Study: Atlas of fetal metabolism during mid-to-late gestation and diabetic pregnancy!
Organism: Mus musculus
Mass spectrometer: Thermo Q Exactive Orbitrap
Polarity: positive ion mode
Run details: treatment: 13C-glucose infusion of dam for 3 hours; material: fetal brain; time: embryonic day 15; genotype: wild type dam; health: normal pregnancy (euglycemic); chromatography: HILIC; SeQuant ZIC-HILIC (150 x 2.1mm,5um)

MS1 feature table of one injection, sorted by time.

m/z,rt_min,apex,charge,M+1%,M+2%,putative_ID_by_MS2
590.3583,1.37,1.6e6,1,36,-,
504.3219,1.42,5.6e7,1,32,5,
81.3939,1.42,2.0e6,-,-,-,
487.2949,1.42,1.5e6,1,33,-,
638.3346,1.42,1.4e6,1,36,-,
836.5409,1.42,1.4e6,1,50,-,
904.5865,1.42,8.7e5,1,58,21,
518.3374,1.42,7.1e5,-,-,-,
532.3534,1.42,6.9e5,1,38,-,
766.5329,1.42,5.9e5,1,44,-,
884.5403,1.42,5.5e5,1,55,-,
680.4774,1.42,5.4e5,1,40,-,
724.5247,1.42,5.0e5,1,41,22,
812.5419,1.42,4.7e5,1,55,-,
902.5725,1.42,4.6e5,1,62,-,
750.5381,1.42,4.2e5,1,38,-,
792.5501,1.42,4.1e5,1,52,-,
801.5493,1.42,3.6e5,-,-,-,
762.5003,1.42,2.7e5,-,-,-,
808.5104,1.42,2.5e5,-,-,-,
973.5836,1.42,2.3e5,-,-,-,
876.5545,1.42,2.3e5,-,-,-,
808.5811,1.47,9.6e6,1,51,-,
806.5660,1.47,8.9e6,1,52,-,
810.5970,1.47,6.8e6,1,48,18,
654.3295,1.47,3.2e6,1,33,-,
832.5815,1.47,2.8e6,1,58,-,PC 40:7; C48H82NO8P [M+H]+
834.5967,1.47,2.3e6,1,53,-,
804.5507,1.47,2.1e6,1,53,-,
836.6105,1.47,1.2e6,1,59,26,
764.5193,1.47,1.1e6,1,65,-,
748.5240,1.47,8.5e5,1,48,-,
778.5352,1.47,7.6e5,1,50,-,
830.5660,1.47,6.3e5,1,63,-,
790.5338,1.47,6.1e5,1,57,-,
740.5199,1.47,4.8e5,1,51,-,
89.6178,1.47,4.7e5,-,-,-,
89.8417,1.47,4.4e5,-,-,-,
774.5395,1.47,4.4e5,1,39,25,
854.5662,1.47,3.2e5,-,-,-,
384.7706,1.47,3.1e5,2,58,-,
90.0656,1.47,3.1e5,-,-,-,
726.5037,1.47,2.7e5,1,53,-,
441.7864,1.47,2.6e5,-,-,-,
792.5868,1.47,2.6e5,1,70,-,
716.5193,1.47,2.5e5,-,-,-,
376.3407,1.47,2.4e5,-,-,-,
760.5097,1.47,2.4e5,-,-,-,
858.5959,1.47,2.4e5,-,-,-,
389.2521,1.47,2.2e5,-,-,-,
89.7293,1.47,2.1e5,-,-,-,
732.5507,1.52,5.5e7,1,44,16,
760.5816,1.52,3.8e7,1,44,14,PC 34:1; C42H82NO8P [M+H]+
758.5663,1.52,2.2e7,1,48,-,
782.5661,1.52,2.0e7,1,49,-,
730.5352,1.52,1.2e7,1,46,-,
706.5352,1.52,9.2e6,1,42,15,PC 30:0; C38H76NO8P [M+H]+
704.5197,1.52,8.6e6,1,47,-,
786.5978,1.52,7.3e6,1,51,23,PC 36:2; C44H84NO8P [M+H]+
780.5507,1.52,4.5e6,1,51,-,
756.5506,1.52,3.6e6,1,44,-,
768.5656,1.52,2.8e6,1,54,18,
502.3143,1.52,2.6e6,1,35,-,
728.5197,1.52,1.8e6,1,45,-,
754.5350,1.52,1.8e6,1,54,-,
468.1894,1.52,1.6e6,1,24,-,
81.5054,1.52,1.4e6,-,-,-,
84.2845,1.52,1.3e6,-,-,-,
86.9512,1.52,1.1e6,-,-,-,
282.3326,1.52,1.0e6,1,18,-,
84.6200,1.52,9.2e5,-,-,-,
451.1627,1.52,8.8e5,1,18,-,
794.6022,1.52,7.4e5,1,54,22,
702.5038,1.52,7.3e5,1,43,-,
452.3200,1.52,7.3e5,-,-,-,
81.1700,1.52,6.7e5,-,-,-,
746.6023,1.52,6.6e5,1,52,13,
718.5711,1.52,6.6e5,1,48,-,
84.3960,1.52,5.5e5,-,-,-,
87.0627,1.52,5.1e5,-,-,-,
746.5656,1.52,5.0e5,1,43,-,
78.5033,1.52,4.8e5,-,-,-,
78.2794,1.52,4.8e5,-,-,-,
718.5356,1.52,4.7e5,1,50,-,
744.5878,1.52,4.7e5,1,54,-,
466.1736,1.52,4.4e5,-,-,-,
87.3991,1.52,3.8e5,-,-,-,
485.2879,1.52,3.7e5,1,51,-,
918.5733,1.52,3.4e5,-,-,-,
81.6169,1.52,3.1e5,-,-,-,
342.3099,1.52,3.0e5,-,-,-,
391.2826,1.52,3.0e5,-,-,-,
81.2815,1.52,3.0e5,-,-,-,
419.3140,1.52,2.7e5,-,-,-,C26H43O4+
452.3931,1.52,2.7e5,-,-,-,
84.7314,1.52,2.5e5,-,-,-,
732.3391,1.52,2.5e5,-,-,-,
818.6029,1.52,2.5e5,1,54,-,
312.3246,1.52,2.5e5,-,-,-,
526.4297,1.52,2.4e5,-,-,-,
